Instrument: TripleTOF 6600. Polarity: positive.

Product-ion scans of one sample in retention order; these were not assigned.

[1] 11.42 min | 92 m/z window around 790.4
strong (>30%): 557.616 585.742 591.647 592.655 594.723 595.676 598.659 626.630 630.666 634.610 635.606 639.693 640.656 646.078 646.547 649.602 654.514 657.539 660.636 661.623 677.577 682.591 687.507 688.593 711.563 739.632 747.725 753.512

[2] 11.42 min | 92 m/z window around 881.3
strong (>30%): 614.641 622.758 648.658 663.617 665.571 666.572 694.643 700.593 705.721 714.013 719.672 721.547 722.614 723.643 729.656 742.500 742.635 750.652 752.590 753.597 759.613 760.486 760.581 764.465 768.576 791.682 803.605 806.578

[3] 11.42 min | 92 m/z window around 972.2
strong (>30%): 646.701 650.490 661.479 664.602 699.575 708.634 745.574 770.629 782.537 787.578 788.508 796.527 797.503 800.417 802.695 804.485 819.458 824.500 825.462 827.416 832.438 833.459 839.470 841.581 843.481 847.370 862.524 863.466

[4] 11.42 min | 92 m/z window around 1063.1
strong (>30%): 744.712 801.540 805.561 809.608 810.521 821.485 822.409 834.608 849.414 853.501 856.516 863.674 871.710 877.462 878.490 884.540 887.589 894.609 900.464 902.358 903.499 920.537 923.469 924.624 930.348 935.413 940.432 947.437

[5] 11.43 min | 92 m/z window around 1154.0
strong (>30%): 792.453 805.417 875.442 877.406 880.518 881.522 881.752 883.663 897.428 917.425 924.464 940.517 941.440 948.464 952.367 956.619 957.492 960.308 968.518 987.492 992.630 1013.399 1032.375 1039.323 1054.386 1058.441 1109.385 1120.723

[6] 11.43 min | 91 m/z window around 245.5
strong (>30%): 182.959 223.061 223.985 269.954 271.953 279.156
medium (5-30%): 137.961 141.955 149.020 181.022 190.938 201.005 205.083 207.029 208.940 214.911 217.103 219.892 230.886 238.911 239.086 240.911 241.881 265.100 267.060 273.951 275.887 281.046

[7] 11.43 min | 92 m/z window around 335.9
strong (>30%): 281.048 297.079 299.068 301.137
medium (5-30%): 214.914 258.862 272.874 282.049 283.045 293.204 295.892 298.082 299.886 300.874 301.060 302.144 308.085 313.900 333.201 335.217 351.211 354.926 355.067 358.884 360.889 362.884 371.096 371.314

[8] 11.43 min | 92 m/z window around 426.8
strong (>30%): 371.793 387.211 404.789 409.195 415.228 431.173 441.798 445.793 449.788 455.222
medium (5-30%): 318.795 330.788 359.790 363.787 375.787 383.216 408.787 413.804 421.324 425.158 442.802 445.127 446.789 447.794 450.793 453.786 463.802 467.792

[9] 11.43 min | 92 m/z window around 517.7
strong (>30%): 371.794 441.798 442.799 443.798 445.791 449.787
medium (5-30%): 359.793 369.802 372.794 404.790 413.803 417.792 439.807 444.795 446.793 447.796 448.799 450.785 453.785 459.810 463.800 467.795 482.820 483.825 486.818
weak (<5%): 367.795 451.785 460.808

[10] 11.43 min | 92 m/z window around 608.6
strong (>30%): 355.065 356.073 404.790 445.786 480.739 492.708 499.746 500.690 501.711 507.710 509.786 510.684 514.745 517.791 525.708 526.739 532.729 534.676 535.740 537.694 543.746 558.711 564.706 566.733 568.293 588.746 610.177 615.128

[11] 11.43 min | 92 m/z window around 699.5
strong (>30%): 421.712 442.793 478.653 497.721 528.799 530.726 534.658 550.694 558.667 558.711 560.635 565.697 569.753 573.721 583.614 587.685 594.627 602.625 604.687 610.675 610.704 614.663 620.685 623.568 626.630 635.617 640.681 647.693

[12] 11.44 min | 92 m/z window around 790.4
strong (>30%): 461.780 558.710 571.733 582.573 584.534 591.717 593.646 593.683 597.669 612.674 618.649 622.647 626.678 629.592 631.696 636.606 641.576 663.560 664.592 666.642 677.795 681.629 694.582 696.593 697.399 698.635 712.561 717.662

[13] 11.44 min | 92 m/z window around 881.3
strong (>30%): 613.723 652.670 662.566 663.593 664.521 673.654 681.129 690.566 693.572 694.609 702.551 706.561 708.513 708.581 710.615 715.538 720.662 723.571 727.641 730.439 738.683 753.627 762.540 769.480 773.529 791.626 921.999 1155.122

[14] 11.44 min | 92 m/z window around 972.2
strong (>30%): 657.637 662.604 681.801 691.670 702.623 720.566 740.642 750.521 757.528 762.646 770.516 786.545 803.523 803.610 804.498 816.505 824.577 829.505 833.503 841.526 846.639 851.461 861.487 863.630 877.735 881.449 898.539 940.438

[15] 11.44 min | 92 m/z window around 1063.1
strong (>30%): 738.752 769.963 791.446 822.608 823.526 828.556 829.615 835.420 836.423 842.541 843.485 847.509 858.584 859.539 860.515 870.490 883.539 886.456 900.594 902.523 927.547 930.451 931.467 945.354 956.434 961.452 1003.567 1078.548

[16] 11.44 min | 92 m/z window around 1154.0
strong (>30%): 226.950 779.473 811.476 818.651 847.476 850.478 858.514 875.376 888.545 890.548 902.406 911.585 914.503 924.427 930.607 936.361 938.449 945.367 947.497 956.536 960.421 961.385 963.521 974.499 1022.324 1022.521 1028.458 1088.459

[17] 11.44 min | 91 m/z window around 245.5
strong (>30%): 149.020 182.958 223.061 223.985 269.955 271.953 279.155
medium (5-30%): 137.962 141.955 154.999 190.936 205.082 207.028 208.944 214.913 215.122 217.104 219.896 221.150 224.124 230.887 238.913 239.086 240.912 265.101 267.060 273.951 281.047

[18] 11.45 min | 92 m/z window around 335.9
strong (>30%): 281.047 297.079 301.138
medium (5-30%): 258.861 272.874 282.049 283.043 293.205 295.890 298.083 299.063 299.881 300.867 302.142 308.086 313.901 333.202 335.217 341.898 349.191 351.212 355.068 358.886 360.884 362.886 371.097 371.315 372.285

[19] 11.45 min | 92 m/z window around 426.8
strong (>30%): 367.799 371.791 387.216 404.789 409.189 415.227 441.801 445.792 449.786 450.791 455.224
medium (5-30%): 346.795 359.794 372.794 388.721 392.832 399.345 405.797 413.270 413.808 417.795 421.318 429.086 432.883 439.812 442.800 446.795 467.804

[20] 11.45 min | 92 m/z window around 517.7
strong (>30%): 371.793 441.798 442.795 445.792 449.787
medium (5-30%): 359.794 367.795 369.794 372.797 402.796 404.787 405.789 413.798 439.803 443.798 444.800 446.793 447.791 450.786 459.814 463.803 467.795 482.822 483.821 486.815
weak (<5%): 373.797 458.825 487.819

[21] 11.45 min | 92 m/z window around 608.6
strong (>30%): 214.916 281.047 355.065 357.069 445.775 461.802 480.726 483.803 494.679 498.749 499.760 503.745 509.693 514.698 527.720 531.728 532.677 534.733 536.790 541.708 546.773 547.726 555.702 559.719 564.750 580.718 584.639 597.648

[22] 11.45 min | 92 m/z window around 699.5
strong (>30%): 515.666 520.699 544.707 546.597 550.633 551.635 569.608 574.662 577.729 585.678 586.705 589.670 590.643 595.630 597.661 598.683 601.644 602.644 607.713 610.613 617.588 618.732 619.693 632.511 633.614 637.676 648.691 664.618

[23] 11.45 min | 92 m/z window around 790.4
strong (>30%): 490.799 545.722 550.747 582.629 585.670 594.563 600.767 602.646 617.660 628.606 628.645 631.663 632.671 637.576 637.669 639.654 662.671 664.592 686.561 686.632 700.617 704.604 706.594 707.539 710.644 717.723 734.641 788.400

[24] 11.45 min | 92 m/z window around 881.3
strong (>30%): 622.641 641.657 642.603 658.392 673.587 677.037 678.624 682.072 693.616 697.529 702.592 704.572 706.615 707.600 718.536 730.948 743.591 744.597 752.503 756.518 762.604 768.572 774.508 781.584 786.611 800.469 825.564 922.010

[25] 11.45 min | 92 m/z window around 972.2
strong (>30%): 562.727 618.730 647.581 688.586 715.561 724.583 731.525 733.572 736.708 749.625 760.415 771.496 782.688 784.520 790.471 808.549 810.428 818.539 824.564 832.624 836.608 842.519 861.119 861.550 866.483 870.471 875.514 885.463

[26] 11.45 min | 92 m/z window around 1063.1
strong (>30%): 226.948 704.634 747.525 779.507 782.592 792.435 801.971 806.496 809.472 810.483 818.583 819.606 821.442 827.457 847.557 853.513 860.427 866.466 875.657 880.435 884.492 894.452 902.492 908.421 917.420 919.492 934.586 944.368

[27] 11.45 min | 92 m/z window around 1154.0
strong (>30%): 870.535 882.499 885.340 887.784 890.318 906.458 912.479 914.569 918.442 920.525 931.566 947.299 972.459 988.394 991.392 992.383 996.402 1004.426 1007.468 1010.284 1013.428 1023.407 1028.345 1028.457 1031.487 1057.316 1060.405 1080.500

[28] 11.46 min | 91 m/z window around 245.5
strong (>30%): 182.959 223.060 269.955 271.953
medium (5-30%): 137.962 141.955 149.020 155.001 190.938 205.082 207.030 208.941 214.915 217.104 219.896 223.986 225.052 230.888 238.913 239.085 240.912 258.886 265.103 267.059 267.169 273.952 279.155 281.049

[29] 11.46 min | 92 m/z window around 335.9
strong (>30%): 281.047 297.079 301.138
medium (5-30%): 214.917 258.860 272.875 282.047 283.044 294.856 295.888 298.081 299.067 300.874 302.138 308.087 313.899 314.900 333.199 335.217 341.897 351.210 354.930 355.067 358.889 360.882 362.883 371.097 371.313

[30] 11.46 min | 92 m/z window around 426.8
strong (>30%): 371.797 387.215 404.788 441.793 442.797 445.791 447.796 449.788 450.792 455.221 467.794
medium (5-30%): 255.193 318.918 341.017 359.799 367.797 393.296 399.342 403.811 409.191 413.801 415.231 417.796 430.885 432.881 443.797 449.809 453.779

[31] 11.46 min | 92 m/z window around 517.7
strong (>30%): 371.790 441.796 442.798 443.797 445.793 446.793 449.785
medium (5-30%): 359.795 367.800 369.797 372.791 373.795 404.787 413.805 417.791 439.803 444.800 447.794 450.787 459.807 460.812 463.800 464.799 467.794 482.821 483.826 486.819 487.817

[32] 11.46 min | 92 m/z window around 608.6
strong (>30%): 214.917 355.066 356.064 448.773 451.786 459.807 474.736 489.705 497.684 497.789 499.704 503.692 512.720 526.713 527.642 532.730 535.652 541.735 544.734 551.669 552.621 562.105 568.662 573.673 579.334 586.677 602.626 610.178

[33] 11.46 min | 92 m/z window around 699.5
strong (>30%): 341.014 524.744 537.758 545.699 549.692 555.720 559.659 562.704 577.153 581.727 590.633 592.661 595.658 595.707 597.776 598.657 601.673 606.643 608.668 619.580 620.624 630.611 640.693 641.632 642.752 644.671 652.607 686.662

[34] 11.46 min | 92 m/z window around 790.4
strong (>30%): 474.797 581.632 600.629 601.762 602.710 603.641 607.211 608.551 609.570 613.793 622.642 647.606 659.543 661.584 665.617 669.552 670.631 674.473 677.646 698.605 699.646 705.686 715.644 718.568 732.888 742.571 756.619 763.155

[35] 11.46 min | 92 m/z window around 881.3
strong (>30%): 595.688 600.576 626.623 627.610 634.736 663.619 677.676 693.648 698.522 699.615 699.675 701.594 716.670 720.603 729.188 752.579 754.545 756.644 757.486 757.606 760.589 763.716 766.542 772.550 773.633 782.710 786.670 804.497

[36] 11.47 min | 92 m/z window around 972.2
strong (>30%): 661.616 672.646 692.585 704.535 706.563 719.595 726.590 740.582 753.425 753.530 754.515 765.846 766.511 782.657 787.415 795.472 795.641 797.571 802.537 806.586 816.574 823.468 829.453 834.493 855.587 870.462 872.517 883.471

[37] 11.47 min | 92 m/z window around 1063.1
strong (>30%): 687.943 700.662 702.593 760.553 793.570 812.424 818.640 819.514 820.592 825.545 835.550 851.570 868.438 876.512 878.592 896.417 919.509 919.582 927.454 929.589 932.486 935.550 938.429 942.435 947.470 953.388 990.407 1030.633

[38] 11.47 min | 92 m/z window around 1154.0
strong (>30%): 798.557 848.549 903.463 915.493 923.444 946.439 949.422 957.412 960.570 975.513 981.422 1042.298
medium (5-30%): 747.537 770.488 838.383 841.435 848.618 853.475 863.472 877.462 880.523 883.430 906.473 927.554 951.358 1051.547 1057.645 1061.558

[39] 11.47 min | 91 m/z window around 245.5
strong (>30%): 182.959 223.061 269.956 271.954
medium (5-30%): 137.961 141.956 149.020 154.999 190.937 201.004 205.084 207.030 208.942 213.144 214.914 215.122 217.103 219.894 223.986 230.888 238.915 239.086 265.100 267.061 273.165 273.950 279.154 281.046

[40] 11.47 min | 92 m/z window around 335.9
strong (>30%): 281.048 297.079 301.139
medium (5-30%): 214.914 258.863 272.875 282.047 283.047 298.079 299.059 299.076 300.064 300.875 302.141 308.084 313.901 314.901 315.175 333.199 335.214 341.895 351.211 355.061 358.887 360.886 362.880 371.100 371.312

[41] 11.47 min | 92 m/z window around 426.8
strong (>30%): 371.792 404.788 441.799 445.788 449.785
medium (5-30%): 214.915 372.791 373.795 383.212 387.210 389.808 393.291 405.797 406.785 412.812 413.818 415.016 417.796 421.323 430.887 431.178 435.811 442.798 443.801 446.798 447.791 450.795 463.807

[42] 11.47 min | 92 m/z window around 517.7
strong (>30%): 371.793 441.798 443.797 445.792 449.785
medium (5-30%): 359.787 372.790 404.789 439.803 442.798 444.799 446.791 447.793 450.784 451.786 459.806 463.803 467.798 482.823 483.823 486.819
weak (<5%): 369.803 373.795 413.799 417.798 440.806 461.809 487.824

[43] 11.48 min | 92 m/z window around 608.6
strong (>30%): 214.916 355.065 406.763 421.772 435.734 443.806 445.800 450.752 454.754 456.729 473.695 484.717 484.731 502.708 504.706 504.805 506.731 512.755 513.756 515.749 520.866 528.728 542.766 546.691 550.657 562.722 563.722 575.870

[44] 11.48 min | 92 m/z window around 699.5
strong (>30%): 355.070 429.085 430.088 435.802 555.725 556.654 568.646 577.633 584.530 585.676 590.695 594.690 595.738 597.671 600.650 613.575 615.711 617.587 622.723 628.607 632.606 636.604 637.713 640.710 653.673 658.670 666.680 684.184

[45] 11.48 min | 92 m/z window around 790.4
strong (>30%): 568.710 611.598 620.633 623.666 638.690 641.732 644.604 648.676 656.562 657.732 661.627 662.619 680.633 683.528 687.676 690.755 691.500 692.660 693.602 697.567 703.598 708.761 715.556 723.589 727.664 734.558 754.762 760.638

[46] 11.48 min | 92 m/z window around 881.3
strong (>30%): 638.552 676.587 677.633 681.056 686.580 687.694 689.667 697.593 710.565 714.625 727.569 729.597 730.529 733.732 752.582 754.559 759.759 765.681 769.426 769.553 775.650 783.811 791.590 795.536 807.653 820.469 831.601 921.974

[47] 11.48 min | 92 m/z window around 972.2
strong (>30%): 442.818 627.626 652.586 695.603 700.538 711.520 719.540 730.552 735.708 748.467 759.703 760.586 762.518 762.607 782.428 795.540 800.484 818.497 837.482 845.635 846.557 848.563 911.578 942.466 1103.614 1136.211
medium (5-30%): 856.495 866.591

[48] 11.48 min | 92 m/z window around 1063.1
strong (>30%): 703.615 736.592 768.657 818.533 821.491 831.634 845.440 847.543 849.545 853.531 864.640 870.471 880.441 883.530 889.518 890.532 898.515 908.458 915.530 928.480 930.461 930.606 932.406 937.359 949.401 959.458 960.474 990.459

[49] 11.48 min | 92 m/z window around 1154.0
strong (>30%): 762.605 790.513 819.494 824.491 827.486 831.411 836.430 847.547 869.645 871.594 906.421 910.471 911.586 928.500 933.511 934.541 938.416 943.413 944.494 946.400 951.431 969.381 985.690 992.310 997.331 1002.564 1021.409 1110.521

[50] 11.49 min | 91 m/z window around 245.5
strong (>30%): 182.959 223.062 269.955 271.953
medium (5-30%): 137.962 141.955 149.021 154.999 181.021 190.936 205.084 207.029 208.033 208.941 214.916 215.121 217.103 219.893 223.985 230.889 238.912 239.085 240.912 265.102 273.162 273.952 279.157 281.049

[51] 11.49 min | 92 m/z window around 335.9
strong (>30%): 281.046 297.080 301.137
medium (5-30%): 254.865 258.860 272.875 282.048 283.046 293.208 295.889 298.081 299.063 300.872 302.139 308.082 313.899 314.902 333.200 335.213 341.899 351.210 354.930 355.063 358.882 360.887 369.225 371.094 371.308
